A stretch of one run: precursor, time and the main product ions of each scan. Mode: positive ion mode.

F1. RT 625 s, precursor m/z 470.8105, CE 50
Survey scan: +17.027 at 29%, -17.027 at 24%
peak 62.4654 / 0.897
peak 65.7038 / 0.835
peak 80.4507 / 0.919
peak 86.1281 / 0.943
peak 181.2293 / 0.981
peak 295.6232 / 0.990
peak 310.3026 / 0.873
peak 346.1156 / 1.000

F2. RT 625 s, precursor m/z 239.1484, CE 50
peak 70.0650 / 0.590
peak 88.0756 / 0.347
peak 89.0597 / 1.000
peak 131.1178 / 0.984
peak 152.0386 / 0.272
peak 165.0143 / 0.274

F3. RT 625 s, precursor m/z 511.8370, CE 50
peak 67.0139 / 0.760
peak 121.9633 / 0.944
peak 164.8364 / 0.749
peak 217.2679 / 0.849
peak 248.2091 / 1.000
peak 321.9081 / 0.795
peak 331.9617 / 0.747

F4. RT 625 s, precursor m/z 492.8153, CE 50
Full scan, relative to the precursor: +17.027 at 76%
peak 94.0816 / 1.000
peak 158.8250 / 0.868
peak 163.0916 / 0.954
peak 227.0619 / 0.946

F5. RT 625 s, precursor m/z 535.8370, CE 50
peak 100.1011 / 0.874
peak 116.8726 / 0.728
peak 183.0715 / 0.715
peak 209.0274 / 0.759
peak 482.7108 / 1.000

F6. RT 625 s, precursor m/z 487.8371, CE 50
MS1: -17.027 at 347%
peak 54.2445 / 0.926
peak 54.8476 / 0.885
peak 94.6419 / 0.960
peak 95.2547 / 1.000
peak 171.5016 / 0.895

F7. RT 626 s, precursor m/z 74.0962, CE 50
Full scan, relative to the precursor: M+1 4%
peak 46.0650 / 0.108
peak 74.0963 / 1.000

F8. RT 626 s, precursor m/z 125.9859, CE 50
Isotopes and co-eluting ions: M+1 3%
peak 40.6679 / 0.453
peak 41.4359 / 0.462
peak 52.8783 / 0.447
peak 56.4015 / 0.461
peak 56.7309 / 0.421
peak 76.8500 / 0.500
peak 105.0498 / 0.493
peak 108.0442 / 1.000

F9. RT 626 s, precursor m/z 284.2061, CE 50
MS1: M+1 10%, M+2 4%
peak 51.7023 / 1.000
peak 62.8036 / 0.849
peak 228.4279 / 0.940

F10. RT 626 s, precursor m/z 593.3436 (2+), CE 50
peak 213.7928 / 0.793
peak 266.6985 / 0.814
peak 323.2566 / 1.000

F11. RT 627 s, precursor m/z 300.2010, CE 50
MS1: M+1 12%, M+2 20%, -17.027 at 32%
peak 67.6725 / 0.736
peak 70.0152 / 0.927
peak 73.8580 / 0.831
peak 93.3109 / 0.816
peak 94.6343 / 1.000
peak 132.1569 / 0.941

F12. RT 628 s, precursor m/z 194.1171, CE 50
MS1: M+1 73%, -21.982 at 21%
peak 47.0320 / 0.071
peak 58.0650 / 0.461
peak 107.0495 / 0.243
peak 135.0439 / 1.000
peak 194.1177 / 0.569

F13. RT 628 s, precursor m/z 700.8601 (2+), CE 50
peak 150.1354 / 0.883
peak 188.9034 / 0.817
peak 348.0135 / 0.739
peak 1353.0381 / 1.000

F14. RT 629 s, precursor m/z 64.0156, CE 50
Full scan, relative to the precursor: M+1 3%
peak 40.6248 / 0.876
peak 46.9638 / 0.923
peak 51.4796 / 1.000
peak 51.8393 / 0.925

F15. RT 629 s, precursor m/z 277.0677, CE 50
peak 60.0662 / 0.995
peak 88.2135 / 0.912
peak 105.6933 / 0.925
peak 168.1265 / 1.000
peak 199.2552 / 0.818

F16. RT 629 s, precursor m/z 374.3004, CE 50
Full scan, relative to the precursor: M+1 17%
peak 51.4894 / 0.893
peak 91.3466 / 1.000
peak 125.3479 / 0.876
peak 179.3073 / 0.939

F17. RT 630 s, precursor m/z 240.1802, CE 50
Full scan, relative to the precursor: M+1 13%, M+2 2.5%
peak 59.4242 / 1.000
peak 99.1272 / 0.839
peak 118.2139 / 0.815

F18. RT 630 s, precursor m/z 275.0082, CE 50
peak 71.4775 / 0.857
peak 145.8496 / 0.956
peak 188.4814 / 0.831
peak 238.4831 / 1.000

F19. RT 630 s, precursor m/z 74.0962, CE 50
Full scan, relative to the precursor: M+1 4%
peak 46.0651 / 0.109
peak 74.0964 / 1.000

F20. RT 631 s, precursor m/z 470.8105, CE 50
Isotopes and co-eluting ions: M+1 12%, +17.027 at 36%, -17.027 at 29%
peak 54.6759 / 0.754
peak 59.3406 / 0.907
peak 64.4575 / 0.875
peak 83.6408 / 0.757
peak 136.6660 / 1.000
peak 149.8416 / 0.703
peak 197.5616 / 0.769
peak 359.8735 / 0.841
peak 429.8107 / 0.873

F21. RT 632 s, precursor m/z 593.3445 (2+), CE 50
peak 172.0717 / 1.000
peak 179.1666 / 0.813
peak 227.9806 / 0.847

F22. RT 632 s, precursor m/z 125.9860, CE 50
peak 46.4404 / 0.454
peak 89.2213 / 0.550
peak 108.0444 / 1.000
peak 117.2859 / 0.427

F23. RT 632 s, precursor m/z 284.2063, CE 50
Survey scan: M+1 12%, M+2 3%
peak 58.5442 / 0.774
peak 74.2344 / 0.903
peak 82.2060 / 0.801
peak 89.0597 / 1.000
peak 155.1295 / 0.848

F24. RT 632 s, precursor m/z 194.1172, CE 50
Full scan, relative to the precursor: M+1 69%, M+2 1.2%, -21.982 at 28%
peak 58.0652 / 0.297
peak 92.0922 / 0.070
peak 107.0492 / 0.253
peak 135.0439 / 1.000
peak 194.1168 / 0.525

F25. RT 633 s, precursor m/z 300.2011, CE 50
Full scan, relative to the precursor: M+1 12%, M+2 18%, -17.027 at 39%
peak 56.2417 / 0.838
peak 89.0598 / 0.810
peak 94.5604 / 0.928
peak 126.6643 / 1.000
peak 136.7725 / 0.876

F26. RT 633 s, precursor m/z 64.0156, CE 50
peak 49.0611 / 1.000

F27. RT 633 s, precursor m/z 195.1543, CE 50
peak 45.0334 / 1.000
peak 74.0787 / 0.545
peak 89.0596 / 0.173

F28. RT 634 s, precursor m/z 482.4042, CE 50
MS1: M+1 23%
peak 103.9743 / 1.000
peak 115.8098 / 0.911
peak 141.0636 / 0.926

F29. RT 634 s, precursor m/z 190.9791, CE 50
peak 45.6382 / 0.753
peak 51.8690 / 0.799
peak 65.4557 / 0.779
peak 69.9219 / 0.801
peak 88.4060 / 0.756
peak 94.5480 / 0.703
peak 105.9633 / 1.000
peak 172.2217 / 0.776

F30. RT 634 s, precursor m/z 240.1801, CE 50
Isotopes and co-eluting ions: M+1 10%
peak 57.8996 / 0.920
peak 95.0346 / 1.000
peak 150.9259 / 0.967

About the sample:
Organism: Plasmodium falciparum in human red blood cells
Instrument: Thermo Orbitrap Exploris 240
Treatment: vehicle (DMSO)
Material: red blood cells
Strain: PfD7-GFP
Time: 8 h
Health: infected
This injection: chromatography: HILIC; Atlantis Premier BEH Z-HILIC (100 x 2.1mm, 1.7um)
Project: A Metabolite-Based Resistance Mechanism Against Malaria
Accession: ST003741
